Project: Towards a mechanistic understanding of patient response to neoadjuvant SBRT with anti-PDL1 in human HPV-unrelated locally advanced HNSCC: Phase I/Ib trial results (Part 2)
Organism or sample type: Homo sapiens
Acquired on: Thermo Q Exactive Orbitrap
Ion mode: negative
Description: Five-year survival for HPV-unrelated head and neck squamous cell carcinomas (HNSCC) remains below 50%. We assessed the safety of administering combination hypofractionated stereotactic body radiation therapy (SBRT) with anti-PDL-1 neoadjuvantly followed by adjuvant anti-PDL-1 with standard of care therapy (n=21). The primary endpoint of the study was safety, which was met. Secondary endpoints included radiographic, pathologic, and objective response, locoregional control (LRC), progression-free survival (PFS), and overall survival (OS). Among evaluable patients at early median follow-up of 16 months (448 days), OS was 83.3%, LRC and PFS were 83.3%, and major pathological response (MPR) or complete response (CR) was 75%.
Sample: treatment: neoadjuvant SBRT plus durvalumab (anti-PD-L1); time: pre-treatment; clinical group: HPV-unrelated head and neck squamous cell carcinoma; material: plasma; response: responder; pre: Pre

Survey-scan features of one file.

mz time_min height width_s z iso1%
174.955 0.29 1.2e6 22 1 3
188.971 0.29 8.1e5 22 1 4
202.987 0.32 4.4e5 22 - -
217.002 0.32 2.4e5 22 - -
345.995 0.54 2.3e5 2 2 55
368.984 0.54 1.6e5 1 - -
347.003 0.55 8.6e6 3 - -
348.997 0.55 3.0e6 3 1 12
677.040 0.55 5.0e5 2 - -
313.065 0.55 4.6e5 2 - -
345.002 0.55 2.9e5 3 - -
344.005 0.55 2.7e5 2 - -
174.994 0.55 1.9e5 3 - -
348.000 0.55 6.6e6 4 - -
172.997 0.55 3.9e6 4 2 32
173.995 0.55 1.3e6 4 2 13
639.093 0.55 1.0e6 2 - -
640.092 0.55 8.2e5 2 1 61
258.016 0.55 4.9e5 4 - -
678.039 0.55 4.0e5 2 1 62
302.005 0.55 2.4e5 4 - -
503.035 0.55 2.0e5 1 2 53
173.499 0.55 1.9e5 4 - -
260.011 0.55 1.8e5 2 - -
969.129 0.55 1.8e5 2 1 83
101.047 0.56 7.0e5 1 - -
913.211 0.57 1.2e6 3 1 33
391.009 0.57 4.0e5 4 - -
143.081 0.58 2.6e6 2 - -
636.085 0.58 1.9e5 5 1 49
157.521 0.58 2.1e5 2 - -
291.083 0.59 4.8e8 3 1 11
389.050 0.59 1.4e7 2 1 11
145.538 0.59 6.2e6 3 1 2
621.121 0.59 5.3e6 4 1 22
583.174 0.59 4.1e6 3 1 23
143.081 0.59 3.4e6 2 1 7
187.071 0.59 2.9e6 3 1 6
289.068 0.59 1.9e6 2 1 9
605.143 0.59 1.7e6 2 1 41
157.097 0.59 1.6e6 2 1 9
272.065 0.59 1.3e6 3 - -
951.158 0.59 1.2e6 3 1 39
268.055 0.59 1.1e6 2 - -
273.073 0.59 1.1e6 3 1 20
405.028 0.59 9.1e5 2 - -
254.993 0.59 7.6e5 2 - -
935.182 0.59 5.3e5 2 1 46
353.010 0.59 4.3e5 5 - -
353.995 0.59 4.1e5 3 - -
159.113 0.59 4.0e5 2 - -
257.021 0.59 4.0e5 3 - -
240.042 0.59 3.9e5 2 - -
305.098 0.59 3.8e5 2 - -
245.077 0.59 3.5e5 3 - -
256.001 0.59 3.5e5 3 - -
88.038 0.59 3.5e5 4 - -
321.042 0.59 3.5e5 2 - -
203.103 0.59 3.3e5 2 - -
256.014 0.59 3.2e5 2 - -
627.112 0.59 3.0e5 2 - -
272.033 0.59 2.7e5 3 - -
130.050 0.59 2.5e5 2 - -
269.009 0.59 2.5e5 3 - -
897.233 0.59 2.4e5 2 1 86
212.065 0.59 2.3e5 2 - -
189.087 0.59 2.2e5 3 - -
185.971 0.59 2.2e5 3 - -
581.158 0.59 2.0e5 3 - -
311.019 0.59 1.9e5 3 - -
290.669 0.59 1.9e5 2 - -
217.082 0.59 1.8e5 2 - -
919.202 0.59 1.8e5 2 - -
290.100 0.59 1.7e5 3 - -
164.010 0.60 3.4e8 2 2 11
329.030 0.60 7.9e7 3 1 10
145.037 0.60 6.0e7 3 1 1
156.022 0.60 3.6e7 2 2 18
313.053 0.60 3.6e7 2 1 18
191.019 0.60 2.4e7 3 1 7
123.042 0.60 2.0e7 3 1 1
96.959 0.60 1.7e7 2 - -
166.007 0.60 7.4e6 2 1 1
261.073 0.60 7.1e6 2 1 9
284.033 0.60 6.6e6 3 1 8
157.020 0.60 4.5e6 2 1 1
233.077 0.60 3.3e6 3 1 9
174.040 0.60 2.5e6 2 1 5
659.068 0.60 2.5e6 3 1 23
165.008 0.60 2.1e6 2 2 22
201.087 0.60 2.0e6 2 1 9
123.543 0.60 2.0e6 3 - -
329.532 0.60 1.8e6 2 - -
247.093 0.60 1.7e6 3 1 8
112.936 0.60 1.5e6 2 - -
643.090 0.60 1.5e6 2 1 38
333.023 0.60 1.4e6 3 1 12
114.055 0.60 1.2e6 3 - -
190.035 0.60 1.2e6 3 - -
101.047 0.60 1.1e6 2 - -
494.049 0.60 1.0e6 3 2 30
116.034 0.60 9.1e5 2 - -
352.997 0.60 8.7e5 3 - -
158.105 0.60 8.0e5 3 - -
486.060 0.60 7.9e5 2 2 49
86.023 0.60 7.9e5 3 - -
98.954 0.60 7.6e5 2 - -
351.997 0.60 7.1e5 4 - -
166.509 0.60 6.9e5 2 2 15
207.014 0.60 6.8e5 2 - -
158.045 0.60 6.4e5 3 - -
184.985 0.60 5.9e5 3 - -
426.997 0.60 5.7e5 1 - -
100.039 0.60 5.3e5 2 - -
88.039 0.60 4.9e5 3 - -
186.979 0.60 4.7e5 2 - -
354.993 0.60 4.6e5 3 1 22
202.095 0.60 4.2e5 3 - -
183.516 0.60 4.2e5 2 - -
330.094 0.60 3.7e5 3 - -
212.958 0.60 3.7e5 2 - -
228.990 0.60 3.2e5 3 - -
254.982 0.60 3.0e5 3 - -
327.015 0.60 3.0e5 2 - -
299.019 0.60 2.8e5 2 - -
477.076 0.60 2.7e5 2 - -
283.025 0.60 2.6e5 3 - -
411.020 0.60 2.5e5 2 - -
172.008 0.60 2.5e5 2 - -
171.076 0.60 2.4e5 2 - -
651.079 0.60 2.3e5 2 2 52
169.975 0.60 2.2e5 2 - -
719.088 0.60 2.2e5 2 - -
271.025 0.60 2.0e5 3 - -
197.000 0.60 1.8e5 2 - -
283.042 0.60 1.8e5 2 - -
171.000 0.60 1.8e5 2 - -
202.002 0.60 1.8e5 3 - -
98.963 0.60 1.8e5 2 - -
311.037 0.60 1.8e5 2 - -
361.020 0.60 1.7e5 2 - -
69.008 0.60 1.7e5 4 - -
270.053 0.60 1.7e5 2 - -
111.007 0.60 6.2e5 3 - -
101.023 0.60 5.6e5 3 - -
157.522 0.60 4.0e5 2 2 16
72.992 0.60 3.2e5 2 - -
85.028 0.60 2.6e5 3 - -
973.127 0.60 2.5e5 2 1 36
175.994 0.60 2.1e5 2 - -
215.067 0.61 9.0e6 3 1 9
133.013 0.61 3.0e6 3 1 5
100.998 0.61 1.3e6 1 - -
238.834 0.61 8.3e5 4 - -
115.002 0.61 2.9e5 3 - -
545.104 0.61 2.2e5 2 - -
124.014 0.61 2.2e5 1 - -
93.008 0.61 2.0e5 1 - -
719.098 0.61 5.5e5 1 - -
378.018 0.61 4.9e5 2 - -
543.038 0.61 2.0e5 2 - -
389.060 0.62 3.7e6 2 1 10
173.008 0.62 7.4e5 3 - -
757.045 0.62 6.6e5 2 1 21
741.067 0.62 3.4e5 1 1 35
476.083 0.62 1.8e5 2 - -
427.007 0.62 4.5e6 2 1 9
134.893 0.62 2.3e6 2 - -
411.030 0.62 1.3e6 2 - -
524.984 0.62 1.1e6 1 - -
136.890 0.62 6.8e5 2 - -
196.842 0.62 5.9e5 2 - -
198.839 0.62 4.2e5 2 - -
444.980 0.62 4.1e5 1 - -
259.022 0.62 3.2e5 2 - -
135.893 0.62 2.7e5 2 - -
413.026 0.62 1.7e5 1 - -
96.968 0.63 7.2e7 2 - -
78.957 0.63 1.1e7 2 - -
146.045 0.63 9.7e6 2 1 5
194.946 0.63 7.5e6 1 - -
135.029 0.63 5.8e6 2 1 5
176.935 0.63 4.6e6 1 - -
132.029 0.63 3.6e6 2 1 3
195.050 0.63 2.2e6 1 - -
165.039 0.63 1.4e6 1 - -
190.892 0.63 6.7e5 1 - -
98.972 0.63 6.3e5 2 - -
129.018 0.63 5.7e5 3 - -
192.889 0.63 5.5e5 1 - -
193.034 0.63 5.0e5 1 - -
252.892 0.63 4.2e5 1 - -
144.868 0.63 3.8e5 1 - -
244.022 0.63 3.1e5 1 - -
203.067 0.63 3.1e5 2 - -
175.071 0.63 2.9e5 2 - -
353.060 0.63 2.9e5 1 - -
274.105 0.63 2.1e5 1 - -
136.050 0.63 1.9e5 5 - -
426.022 0.63 1.7e5 3 - -
132.945 0.63 1.1e7 2 - -
134.942 0.63 4.1e6 2 - -
117.018 0.63 2.9e6 2 1 4
216.928 0.63 1.7e6 1 - -
149.044 0.63 1.0e6 1 - -
199.969 0.63 1.0e6 2 - -
296.038 0.63 9.8e5 1 - -
313.065 0.63 9.6e5 1 - -
351.012 0.63 9.5e5 1 - -
105.018 0.63 7.7e5 2 - -
256.991 0.63 3.9e5 1 - -
308.099 0.63 2.2e5 1 - -
73.028 0.63 1.9e5 2 - -
154.927 0.64 6.1e6 1 - -
156.924 0.64 2.2e6 1 - -
234.868 0.64 1.0e6 1 - -
130.888 0.64 6.1e5 1 - -
236.865 0.64 5.8e5 1 - -
136.916 0.64 5.2e5 1 - -
128.891 0.64 5.1e5 1 - -
119.034 0.64 3.8e5 4 - -
162.841 0.64 3.1e5 1 - -
164.955 0.64 2.8e5 1 - -
250.860 0.64 2.3e5 2 - -
187.876 0.64 1.7e5 2 - -
92.926 0.64 5.7e7 1 - -
94.924 0.64 4.1e7 1 - -
268.801 0.64 1.2e7 1 - -
343.995 0.64 1.1e7 2 1 10
270.798 0.64 7.3e6 1 - -
266.804 0.64 7.0e6 1 - -
152.882 0.64 5.8e6 1 - -
150.885 0.64 5.6e6 1 - -
288.778 0.64 4.0e6 2 - -
210.842 0.64 3.3e6 1 - -
326.759 0.64 2.6e6 1 - -
272.795 0.64 2.6e6 1 - -
208.845 0.64 2.4e6 1 - -
284.775 0.64 2.1e6 1 - -
154.880 0.64 1.8e6 1 - -
212.839 0.64 1.8e6 1 - -
108.901 0.64 1.8e6 1 - -
286.772 0.64 1.4e6 1 - -
290.775 0.64 1.2e6 2 - -
110.897 0.64 1.1e6 1 - -
341.999 0.64 6.1e5 3 - -
276.832 0.64 5.4e5 1 - -
136.876 0.64 2.6e5 1 - -
138.874 0.64 2.6e5 1 - -
89.023 0.65 2.7e8 2 1 3
146.982 0.65 3.5e7 1 1 3
80.915 0.65 1.8e6 1 - -
78.917 0.65 1.6e6 1 - -
204.941 0.65 1.2e6 1 - -
272.929 0.65 5.8e5 1 - -
292.845 0.65 5.4e5 1 - -
208.982 0.65 5.3e5 2 - -
162.956 0.65 4.5e5 1 - -
234.886 0.65 3.4e5 1 - -
160.914 0.65 3.3e5 1 - -
201.037 0.66 4.1e7 1 1 7
157.011 0.66 1.1e7 2 1 4
116.971 0.66 1.1e7 1 1 2
102.955 0.66 6.6e6 2 - -
128.034 0.66 4.1e6 2 1 6
199.022 0.66 3.3e6 1 - -
104.952 0.66 2.2e6 2 - -
144.966 0.66 1.0e6 1 - -
203.020 0.66 7.7e5 1 - -
310.989 0.66 7.5e5 1 - -
296.973 0.66 7.1e5 1 - -
365.044 0.66 6.6e5 1 - -
257.075 0.66 6.2e5 1 - -
378.977 0.66 5.8e5 1 - -
324.921 0.66 5.8e5 1 - -
338.937 0.66 5.5e5 1 - -
282.958 0.66 5.4e5 1 - -
392.992 0.66 4.6e5 2 - -
256.934 0.66 4.3e5 1 - -
228.986 0.66 4.1e5 1 - -
71.012 0.66 4.0e5 3 - -
214.970 0.66 3.9e5 1 - -
104.034 0.66 3.9e5 2 - -
242.918 0.66 3.9e5 1 - -
158.006 0.66 3.5e5 1 - -
145.998 0.66 3.5e5 1 - -
340.934 0.66 3.5e5 1 - -
314.893 0.66 3.4e5 2 - -
181.965 0.66 3.2e5 1 - -
216.048 0.66 3.0e5 1 - -
310.906 0.66 2.9e5 1 - -
131.045 0.66 2.4e5 2 - -
183.015 0.66 2.1e5 1 - -
196.022 0.66 1.9e5 1 - -
110.023 0.66 1.8e5 2 - -
87.007 0.66 2.0e7 1 1 3
171.026 0.66 1.5e7 2 1 5
145.061 0.66 5.6e6 2 1 5
124.006 0.66 3.8e6 2 - -
215.032 0.66 3.1e6 1 1 6
269.088 0.66 2.2e6 1 1 11
335.034 0.66 1.6e6 1 - -
88.039 0.66 1.6e6 2 - -
169.011 0.66 1.5e6 1 - -
253.030 0.66 1.4e6 1 - -
321.018 0.66 1.3e6 1 - -
118.050 0.66 1.1e6 2 - -
280.978 0.66 1.1e6 1 - -
348.966 0.66 1.1e6 1 - -
154.995 0.66 1.0e6 1 - -
239.015 0.66 9.9e5 2 - -
362.982 0.66 9.7e5 1 - -
417.037 0.66 9.4e5 1 - -
266.963 0.66 8.9e5 1 - -
200.053 0.66 8.7e5 1 - -
403.021 0.66 8.0e5 1 - -
74.023 0.66 7.9e5 2 - -
178.972 0.66 7.8e5 2 - -
227.064 0.66 7.2e5 1 - -
127.050 0.66 6.7e5 2 - -
170.042 0.66 6.6e5 1 - -
198.975 0.66 6.4e5 1 - -
186.038 0.66 6.0e5 1 - -
156.027 0.66 6.0e5 1 - -
213.049 0.66 5.9e5 2 - -
334.950 0.66 5.7e5 1 - -
430.969 0.66 5.4e5 2 - -
184.959 0.66 4.9e5 1 - -
164.956 0.66 4.7e5 2 - -
252.947 0.66 4.5e5 1 - -
282.975 0.66 4.2e5 1 - -
307.002 0.66 4.2e5 1 - -
230.064 0.66 4.1e5 1 - -
444.985 0.66 4.1e5 1 - -
271.103 0.66 4.0e5 1 - -
131.081 0.66 3.7e5 2 - -
485.024 0.66 3.7e5 1 - -
364.961 0.66 3.5e5 1 - -
217.048 0.66 3.5e5 1 - -
499.040 0.66 3.3e5 1 - -
350.963 0.66 3.1e5 1 - -
416.953 0.66 3.0e5 1 - -
512.972 0.66 3.0e5 1 - -
364.978 0.66 2.9e5 1 - -
378.956 0.66 2.8e5 1 - -
176.009 0.66 2.6e5 1 - -
224.999 0.66 2.5e5 1 - -
187.001 0.66 2.5e5 1 - -
364.940 0.66 2.4e5 1 - -
333.018 0.66 2.4e5 1 - -
446.943 0.66 2.3e5 1 - -
174.087 0.66 2.3e5 1 - -
210.038 0.66 2.2e5 1 - -
260.975 0.66 2.1e5 2 - -
471.008 0.66 2.1e5 1 - -
526.988 0.66 2.0e5 1 - -
296.952 0.66 1.9e5 1 - -
460.959 0.66 1.9e5 1 - -
350.924 0.66 1.8e5 1 - -
142.011 0.66 1.7e5 1 - -
186.956 0.66 1.7e5 1 - -
500.998 0.66 1.6e5 1 - -
167.020 0.67 2.3e7 1 1 5
181.071 0.67 2.5e6 2 - -
179.055 0.67 2.3e6 2 1 7
387.026 0.67 1.9e6 4 1 11
103.039 0.67 1.3e6 2 - -
469.029 0.67 9.3e5 2 1 10
225.061 0.67 4.5e5 2 - -
161.044 0.67 3.5e5 2 - -
239.077 0.67 3.4e5 2 - -
551.032 0.67 3.1e5 4 - -
113.023 0.67 2.9e5 2 - -
168.017 0.67 2.7e5 1 - -
154.061 0.67 7.3e5 3 - -
114.055 0.68 2.3e6 1 1 5
196.058 0.68 6.4e5 1 - -
182.042 0.68 4.2e5 1 - -
197.031 0.68 1.7e6 2 - -
163.060 0.68 4.7e5 2 - -
199.037 0.68 2.5e5 1 - -
130.086 0.69 6.3e6 1 1 8
129.054 0.69 5.3e6 1 1 6
116.070 0.69 4.6e6 1 1 6
230.012 0.69 4.3e6 1 1 9
180.066 0.69 3.0e6 1 - -
198.074 0.69 2.1e6 1 1 7
223.082 0.69 1.7e6 2 - -
326.088 0.69 1.6e6 1 1 15
115.039 0.69 1.5e6 1 - -
172.990 0.69 1.2e6 1 1 9
212.090 0.69 1.2e6 2 - -
112.050 0.69 1.2e6 1 - -
117.054 0.69 1.1e6 1 - -
209.066 0.69 1.0e6 1 - -
224.061 0.69 8.6e5 1 2 22
184.058 0.69 8.5e5 2 - -
181.991 0.69 7.9e5 1 - -
147.065 0.69 6.8e5 2 - -
243.062 0.69 5.7e5 1 - -
